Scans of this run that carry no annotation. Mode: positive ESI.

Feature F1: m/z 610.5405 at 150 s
354.9705(100)
542.2492(17)
281.0869(10)
370.8514(7)
267.0082(7)
313.2099(6)
575.5310(6)
220.9745(4)
593.0603(4)
592.2615(3)

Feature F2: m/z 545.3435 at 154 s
184.0732(100)
526.3107(42)
527.3317(32)
185.0421(9)

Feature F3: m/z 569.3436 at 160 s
184.0748(100)
550.2855(65)
551.2763(29)
185.0445(6)
549.7720(2)

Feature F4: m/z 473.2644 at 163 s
455.1920(100)
431.0270(46)
410.1077(38)
404.7179(36)
464.8592(23)
415.1391(16)
438.4017(15)
280.0497(14)
428.1335(13)
441.3194(12)

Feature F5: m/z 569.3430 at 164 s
184.0841(100)
550.2855(63)
551.2870(24)
185.0342(5)

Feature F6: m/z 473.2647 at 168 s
431.1782(100)
336.9134(32)
416.8722(23)
280.1750(22)
427.9704(18)
455.4652(17)
456.4166(17)
324.2765(16)
256.0916(15)
454.7241(15)

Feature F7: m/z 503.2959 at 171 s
362.2018(100)
485.1511(37)
361.2185(14)
444.2250(5)
270.2133(3)
484.5131(3)
442.1328(3)
288.2793(2)
443.2196(1)

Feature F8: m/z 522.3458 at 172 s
504.3156(100)
184.0561(41)
185.0330(17)
186.0186(11)
461.1392(7)
502.2328(3)
503.2964(2)

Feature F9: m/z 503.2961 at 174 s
362.2020(100)
485.1308(41)
361.2459(11)
270.1906(3)
442.2239(3)
444.3290(3)
288.2585(2)
269.1893(1)
287.1956(1)

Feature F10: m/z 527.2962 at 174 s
386.1902(100)
509.1113(27)
385.1955(26)
508.2048(7)
312.1886(2)
294.2343(1)

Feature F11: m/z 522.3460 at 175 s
504.2801(100)
184.0672(39)
185.0640(17)
186.0511(11)
461.1786(5)
502.2639(4)

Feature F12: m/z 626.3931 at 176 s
465.3496(100)
568.2266(90)
327.2081(41)
523.3447(23)
437.3375(20)
609.3822(19)
566.1073(19)
353.2695(16)
606.3016(13)
355.1818(10)

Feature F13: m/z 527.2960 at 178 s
386.2224(100)
509.1245(38)
385.2711(24)
508.1989(6)
294.2052(1)
312.1608(1)
384.7354(1)

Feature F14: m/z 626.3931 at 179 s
568.2538(100)
465.3775(61)
566.2767(19)
327.3192(18)
355.3050(14)
353.2491(13)
523.2140(10)
437.3805(8)
467.3717(7)
608.6946(6)

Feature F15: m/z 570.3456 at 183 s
551.2996(100)
184.0659(50)
552.2946(43)
185.0694(13)
509.1580(10)
186.0565(3)
550.3090(2)

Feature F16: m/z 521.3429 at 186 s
503.3019(100)
184.0701(48)
502.3438(18)
185.0287(11)
125.0484(1)

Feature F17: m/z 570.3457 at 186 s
551.2925(100)
184.0667(45)
552.2921(32)
185.0716(11)
509.1562(6)
186.0374(2)
550.3109(1)

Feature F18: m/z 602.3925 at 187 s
544.2880(100)
585.0739(33)
542.3443(16)
585.6229(6)
375.2789(5)
459.2657(3)
527.6288(3)
440.1029(2)
327.2886(2)
337.1605(2)

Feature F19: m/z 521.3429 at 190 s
503.2930(100)
184.0601(40)
502.2726(14)
185.0461(9)

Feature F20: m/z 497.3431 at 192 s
479.2596(100)
184.0612(73)
185.0374(22)
479.7597(2)
125.1066(2)

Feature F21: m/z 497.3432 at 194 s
479.2761(100)
184.0793(62)
185.0575(18)
478.3367(2)
125.0467(1)

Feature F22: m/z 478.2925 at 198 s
460.1552(100)
337.2094(75)
419.2304(45)
433.0658(5)
417.0410(4)
263.2782(3)
283.3506(2)
163.1074(2)
125.0814(1)
306.2531(1)

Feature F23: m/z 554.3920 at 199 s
496.2325(100)
536.1305(34)
170.1365(17)
385.2684(12)
413.2835(3)
491.1976(3)
537.0397(2)
519.1859(1)
495.1718(1)
291.9518(1)

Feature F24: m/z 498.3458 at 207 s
480.2857(100)
184.0716(21)
185.0427(10)
186.0343(8)
437.1837(7)
478.2512(4)

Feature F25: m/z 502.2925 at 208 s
484.1161(100)
361.2025(62)
443.3033(38)
441.2276(8)
287.1831(6)
269.2737(5)
459.2401(3)
484.6652(3)
330.3176(1)
163.0555(1)

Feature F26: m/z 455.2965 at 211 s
437.1043(100)
314.2164(57)
313.2606(10)
394.1486(3)
436.4149(2)

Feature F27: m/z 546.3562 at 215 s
528.2891(100)
184.0518(75)
527.2997(17)
486.1858(7)
487.1876(2)
485.2010(2)
184.9918(2)
361.1728(1)

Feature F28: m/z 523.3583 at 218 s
184.0818(100)
505.2888(87)
185.0579(26)
125.0452(2)
504.2946(1)

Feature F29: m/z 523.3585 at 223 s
505.2975(100)
184.0446(77)
185.0353(18)
504.3605(11)
124.9944(1)

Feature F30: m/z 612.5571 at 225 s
544.3456(100)
357.0056(66)
354.9711(38)
313.2418(22)
577.4930(19)
356.0997(19)
595.2068(18)
339.2213(15)
341.2428(10)
283.1458(7)

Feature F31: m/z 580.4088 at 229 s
522.2777(100)
184.0912(90)
534.3021(15)
478.3465(3)
498.2979(3)
208.9498(2)
524.1283(2)
430.6740(2)
511.9534(2)
519.2160(2)

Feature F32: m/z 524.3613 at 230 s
506.2997(100)
184.0838(33)
463.1767(23)
185.0699(14)
186.0723(9)
504.3682(3)
505.3981(1)

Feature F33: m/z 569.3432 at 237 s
550.3079(100)
551.3057(46)
184.0737(43)
185.0707(3)

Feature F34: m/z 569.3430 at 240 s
550.2987(100)
551.2780(55)
184.0583(36)
185.0575(3)
549.7723(2)

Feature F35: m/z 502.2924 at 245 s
484.1083(100)
361.1902(72)
485.1045(70)
441.2164(60)
459.2038(46)
287.2327(5)
269.3104(5)
443.3130(2)
330.3628(2)
359.1000(2)

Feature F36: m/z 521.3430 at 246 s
502.3048(100)
503.2935(87)
184.0553(56)
185.0261(6)
125.0510(1)

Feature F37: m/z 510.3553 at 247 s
492.2841(100)
184.0560(37)
198.0624(35)
139.1115(2)
313.3099(1)

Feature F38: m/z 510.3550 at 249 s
492.3315(100)
184.0560(36)
198.0830(32)
139.0011(2)
313.3313(1)

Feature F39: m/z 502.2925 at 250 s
485.1503(100)
484.2184(60)
441.1892(35)
459.2092(33)
361.1847(31)
287.2867(3)
269.2012(3)
359.1880(2)
467.3116(2)
291.2686(1)

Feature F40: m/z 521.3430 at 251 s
502.2978(100)
503.3039(64)
184.0500(45)
185.0312(4)
125.1385(1)

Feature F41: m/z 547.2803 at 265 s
529.2176(100)
528.3463(31)
530.2010(24)
487.1933(18)
184.0521(9)
488.2567(5)
403.1648(3)

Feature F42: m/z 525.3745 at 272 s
507.3294(100)
184.0788(52)
506.3661(15)
185.0517(12)

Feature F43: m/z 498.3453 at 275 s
480.2765(100)
437.1796(35)
184.0704(19)
185.0473(8)
186.1443(5)
478.3625(3)
168.0110(2)
481.3162(2)
463.1734(1)
453.2854(1)

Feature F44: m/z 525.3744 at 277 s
507.3275(100)
184.0777(46)
506.3007(39)
185.0434(8)

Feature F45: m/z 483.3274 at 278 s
465.1011(100)
342.2680(92)
341.2881(11)
466.1487(5)
422.1761(4)

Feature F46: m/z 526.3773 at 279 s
508.3352(100)
465.2019(43)
184.0904(27)
185.0430(11)
507.4015(10)
509.2278(8)
186.0606(6)
506.3266(4)
168.0151(2)

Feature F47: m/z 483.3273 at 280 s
465.1211(100)
342.2752(80)
341.2937(12)
422.1019(3)
466.1808(3)

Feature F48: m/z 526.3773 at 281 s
508.3412(100)
465.2181(35)
184.0801(21)
185.0613(9)
186.0368(7)
509.2015(6)
506.3683(3)
507.3838(3)
168.0098(1)

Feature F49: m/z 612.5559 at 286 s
356.9649(100)
354.9668(62)
313.2552(47)
356.0167(47)
577.4944(34)
595.2950(32)
339.3274(27)
341.2297(18)
527.3203(14)
594.4450(11)

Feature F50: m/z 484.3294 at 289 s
466.1321(100)
343.2489(53)
341.2726(13)
342.2783(12)
464.1260(4)
467.2737(2)
423.0452(2)
416.1638(1)

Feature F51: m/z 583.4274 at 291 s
525.2596(100)
565.2035(39)
446.3162(19)
526.0935(8)
338.3925(8)
540.2264(7)
449.2386(4)
337.4062(4)
450.4095(4)
442.4106(4)

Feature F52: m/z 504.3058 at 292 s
443.1993(100)
461.2101(93)
486.1693(18)

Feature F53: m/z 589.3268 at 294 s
571.4580(100)
531.2587(76)
554.4028(52)
528.4015(46)
520.9282(46)
529.9427(43)
572.2556(30)
234.7713(20)
269.0429(16)
543.9678(15)

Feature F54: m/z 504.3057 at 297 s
443.1970(100)
461.1835(88)
486.1721(19)

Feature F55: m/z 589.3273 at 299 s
571.4149(100)
531.2850(72)
572.2534(24)
459.3250(13)
551.5393(10)
488.3573(9)
500.0959(9)
177.0480(7)
521.2838(7)
491.4111(7)

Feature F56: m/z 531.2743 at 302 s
235.1154(100)
411.1450(79)
307.0309(58)
133.0941(48)
397.0886(31)
243.0379(29)
261.0544(14)
279.0979(12)
237.2329(11)
220.0774(8)

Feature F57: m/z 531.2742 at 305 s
235.1171(100)
411.0929(76)
307.0382(65)
133.0903(51)
397.0892(33)
243.0074(30)
261.0560(15)
279.0284(13)
237.1570(13)
220.0636(9)

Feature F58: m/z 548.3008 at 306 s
531.3037(100)
530.4299(84)
488.2532(65)
373.2092(58)
480.1208(29)
489.4362(14)
529.1429(12)
443.3875(10)
504.1822(9)
503.2653(8)

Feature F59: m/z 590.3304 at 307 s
572.2797(100)
573.2805(29)
532.2516(29)
513.1588(10)
449.5420(9)
438.1356(9)
446.7986(9)
460.2272(8)
515.8358(8)
531.0006(7)

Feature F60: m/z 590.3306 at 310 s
572.2856(100)
573.1653(41)
571.6011(28)
532.2969(19)
515.5021(10)
179.0055(8)
277.2805(7)
311.1405(7)
200.2396(6)
147.1252(6)

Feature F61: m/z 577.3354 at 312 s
532.0822(100)
509.0743(19)
265.3213(14)
531.0834(11)
239.1251(8)
412.1201(7)
373.3218(6)
559.5260(5)
307.2198(4)
398.1761(4)

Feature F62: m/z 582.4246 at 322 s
526.2366(100)
524.3491(84)
564.4232(21)
441.2956(17)
309.2762(13)
537.4047(12)
525.0944(9)
565.3797(8)
547.3693(8)
470.0807(8)

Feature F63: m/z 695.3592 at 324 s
184.1777(100)
421.3849(86)
397.3530(73)
575.5021(67)
677.5020(42)
627.2838(39)
659.5700(35)
636.1307(24)
663.3256(13)
637.3747(13)

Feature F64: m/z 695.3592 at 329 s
627.3945(100)
184.1063(79)
395.4428(54)
575.2587(44)
677.4550(35)
421.2762(34)
397.4371(31)
636.1195(20)
325.2074(15)
576.5023(14)

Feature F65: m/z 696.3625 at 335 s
637.3289(100)
628.3400(96)
627.3322(51)
184.1462(27)
636.3126(23)
325.3293(22)
678.3489(21)
397.2726(14)
393.1353(11)
577.2820(9)

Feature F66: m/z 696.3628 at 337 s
628.4088(100)
637.3151(96)
627.4986(72)
636.3380(35)
325.2559(33)
423.3314(21)
678.6546(18)
678.0906(11)
326.3948(8)
653.2502(8)

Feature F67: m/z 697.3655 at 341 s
423.3419(100)
397.2075(56)
577.3463(53)
629.3429(46)
679.6249(41)
638.3788(37)
637.4514(27)
578.1910(26)
425.2553(23)
628.4197(22)

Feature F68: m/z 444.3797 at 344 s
376.2676(100)
311.2232(77)
427.2614(14)
399.2123(12)
387.0432(5)
402.7333(5)
397.9553(4)
205.1321(3)
313.7708(3)
416.2230(3)

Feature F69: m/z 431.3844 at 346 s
243.9201(100)
173.1293(31)
228.1093(30)
243.2353(21)
163.1149(14)
209.1180(14)
226.1321(11)
342.9905(9)
191.1518(8)
175.1537(8)

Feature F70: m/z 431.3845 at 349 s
243.7989(100)
173.1088(27)
228.1436(23)
209.1142(11)
163.1307(9)
226.2035(9)
175.0688(9)
191.1321(7)
131.0660(6)
198.2513(5)

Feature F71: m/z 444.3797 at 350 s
376.1680(100)
311.3419(84)
427.1971(33)
426.3363(28)
325.3114(24)
399.2059(15)
408.2782(7)
188.0971(6)
409.4544(6)
381.1711(6)

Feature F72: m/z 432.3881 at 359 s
244.9267(100)
243.9105(95)
228.1538(39)
229.1729(37)
417.3139(28)
386.9979(27)
163.1176(20)
227.1810(18)
210.1275(17)
209.0705(13)

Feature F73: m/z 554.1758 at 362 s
535.3247(100)
537.2396(77)
184.1522(22)
536.3771(20)
493.1608(14)
371.0115(10)
327.1323(7)
185.2164(4)
517.8964(3)
496.3847(3)

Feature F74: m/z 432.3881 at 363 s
243.8958(100)
244.9204(89)
229.1291(47)
228.0571(39)
417.3427(37)
175.1975(26)
174.1285(25)
173.0979(22)
387.0788(21)
227.1096(20)

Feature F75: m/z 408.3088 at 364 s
250.1287(100)
266.0742(69)
362.2268(45)
221.0685(44)
249.1254(25)
220.1319(14)
294.0430(13)
222.1950(11)
390.3512(9)
248.1506(8)

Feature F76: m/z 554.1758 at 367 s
537.1830(100)
535.2629(49)
536.2538(29)
184.2045(22)
370.8835(17)
493.2915(14)
486.0324(10)
327.0319(6)
485.2376(4)
471.1231(4)

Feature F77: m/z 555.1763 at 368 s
537.2348(100)
487.0211(19)
538.3643(17)
536.4510(14)
327.1068(9)
519.3553(9)
337.3163(5)
311.3526(5)
283.2851(4)
497.2121(2)

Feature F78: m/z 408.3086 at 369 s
250.1479(100)
362.2400(73)
266.2195(64)
221.1012(54)
249.0443(28)
220.2169(18)
390.3572(18)
363.1644(16)
222.1384(11)
294.2151(11)

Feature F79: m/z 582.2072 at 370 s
370.9008(100)
355.1242(20)
518.8829(19)
565.2000(10)
513.9584(8)
223.2116(7)
564.6417(4)
184.1664(4)
477.7389(4)
535.8159(3)

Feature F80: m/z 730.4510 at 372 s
713.3271(100)
712.6062(39)
662.0306(38)
184.0904(33)
456.2843(22)
671.3024(17)
667.6286(14)
394.3249(9)
455.4090(9)
571.4119(9)

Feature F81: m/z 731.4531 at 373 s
663.1497(100)
672.2385(38)
713.3229(33)
671.4312(27)
686.3040(15)
184.1785(11)
662.5920(10)
690.3106(9)
603.1348(9)
651.5118(9)

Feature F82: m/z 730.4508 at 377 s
713.2734(100)
671.5064(54)
184.2278(40)
451.5021(16)
694.6402(15)
653.4887(12)
601.2182(12)
589.4968(11)
302.8564(11)
224.7606(10)

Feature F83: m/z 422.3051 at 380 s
366.1734(100)
350.1997(78)
407.3123(10)
322.1566(10)
405.1901(3)
254.0990(3)
365.0889(3)
310.2095(3)
377.1692(3)
380.3628(2)

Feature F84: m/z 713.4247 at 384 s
654.4180(100)
439.2703(68)
551.5240(35)
440.4239(23)
695.6747(23)
327.3333(19)
552.4468(11)
437.0273(6)
397.3202(6)
371.3171(5)

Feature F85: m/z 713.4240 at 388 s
439.3611(100)
551.4199(49)
654.4446(45)
440.4688(19)
704.5272(10)
579.7118(9)
530.1035(9)
652.5969(6)
403.1274(4)
409.2318(4)

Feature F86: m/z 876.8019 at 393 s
577.5345(100)
603.5209(77)
859.6290(44)
817.1077(29)
858.3375(19)
840.6188(9)
817.6804(8)
576.3229(5)
823.7661(4)
844.4941(4)

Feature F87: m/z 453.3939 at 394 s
183.0481(100)
197.0351(84)
395.3118(34)
367.3477(24)
165.2054(11)
435.3474(9)
397.3826(8)
327.3161(4)
195.1123(4)
271.1401(3)

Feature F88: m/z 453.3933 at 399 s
183.0465(100)
197.0362(73)
109.1243(73)
395.1560(35)
367.2623(15)
435.2802(13)
397.1333(6)
165.1148(5)
384.7940(3)
271.2746(3)

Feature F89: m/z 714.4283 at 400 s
440.2795(100)
184.1622(63)
439.2369(48)
441.3567(48)
552.5831(24)
696.2275(17)
499.9543(16)
310.0425(16)
281.1251(15)
646.2171(14)

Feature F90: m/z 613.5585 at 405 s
357.1645(100)
356.0096(87)
596.3939(78)
358.0298(61)
354.9687(47)
578.3706(41)
342.2184(37)
313.3269(37)
595.2197(34)
544.7576(31)

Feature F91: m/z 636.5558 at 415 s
601.5591(100)
619.4375(86)
339.1718(39)
198.2166(20)
421.2713(12)
500.5941(11)
337.3158(11)
618.1346(9)
477.2631(7)
184.1549(7)

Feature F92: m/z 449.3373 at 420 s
236.0888(100)
431.2484(38)
312.8123(29)
380.8218(27)
432.2142(18)
393.1149(13)
296.2145(12)
184.8234(8)
302.6858(5)
433.0484(5)

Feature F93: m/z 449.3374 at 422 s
236.0918(100)
380.8976(48)
431.4603(34)
433.1888(25)
313.1089(18)
323.7361(8)
432.3624(8)
389.1024(7)
440.2212(6)
259.3147(5)

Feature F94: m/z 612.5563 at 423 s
356.9841(100)
354.9825(53)
355.9755(48)
339.2515(32)
313.1682(30)
577.5536(23)
594.8483(16)
451.2778(13)
370.9248(11)
595.5722(9)

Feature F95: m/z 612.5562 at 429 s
357.0074(100)
355.0168(62)
595.1815(56)
577.5349(50)
356.1025(48)
339.2583(41)
341.2353(15)
465.1936(12)
313.1953(10)
543.8969(9)

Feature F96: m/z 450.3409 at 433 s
432.4440(100)
232.1754(84)
394.4244(41)
433.3438(36)
434.1162(26)
237.0391(24)
236.0107(17)
135.0993(14)
338.2226(12)
386.9265(10)

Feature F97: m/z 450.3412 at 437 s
232.1598(100)
432.2307(76)
404.9028(43)
381.7122(23)
394.3258(23)
237.2236(19)
287.1052(17)
368.3712(15)
337.4130(14)
422.3631(14)

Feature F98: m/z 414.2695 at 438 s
301.0745(100)
302.0987(87)
171.0303(10)
189.0981(10)
172.0548(3)
190.1306(3)
396.2798(1)
300.1783(1)

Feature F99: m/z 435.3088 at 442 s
217.0819(100)
216.1088(98)
379.2440(50)
188.1110(11)
378.2074(10)
189.0526(6)
417.2839(4)
407.3643(3)
420.2361(3)
171.1120(3)

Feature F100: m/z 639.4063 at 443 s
454.2919(100)
581.0784(42)
453.3818(25)
440.3337(14)
341.2219(14)
621.4125(8)
365.4314(6)
570.8175(5)
603.6257(4)
339.2994(3)

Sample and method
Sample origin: Mus musculus
Instrument: LTQ-FT Thermo Scientific
Study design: Lipid droplets were isolated from hepatocytes of mice that were fed normal chow, fasted, or fed a high-fat diet. Lipidomic profiles of triacylglycerols and phospholipids were compared to see how nutritional stress changes the lipid droplet lipidome.
Preparation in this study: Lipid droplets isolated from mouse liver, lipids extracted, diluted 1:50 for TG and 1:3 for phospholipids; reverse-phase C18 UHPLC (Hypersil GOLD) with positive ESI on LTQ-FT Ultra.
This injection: genotype: wild type; method: phospholipid positive mode LC-MS, FT-ICR; treatment: fasted, normal chow diet; material: hepatocyte lipid droplets
Title: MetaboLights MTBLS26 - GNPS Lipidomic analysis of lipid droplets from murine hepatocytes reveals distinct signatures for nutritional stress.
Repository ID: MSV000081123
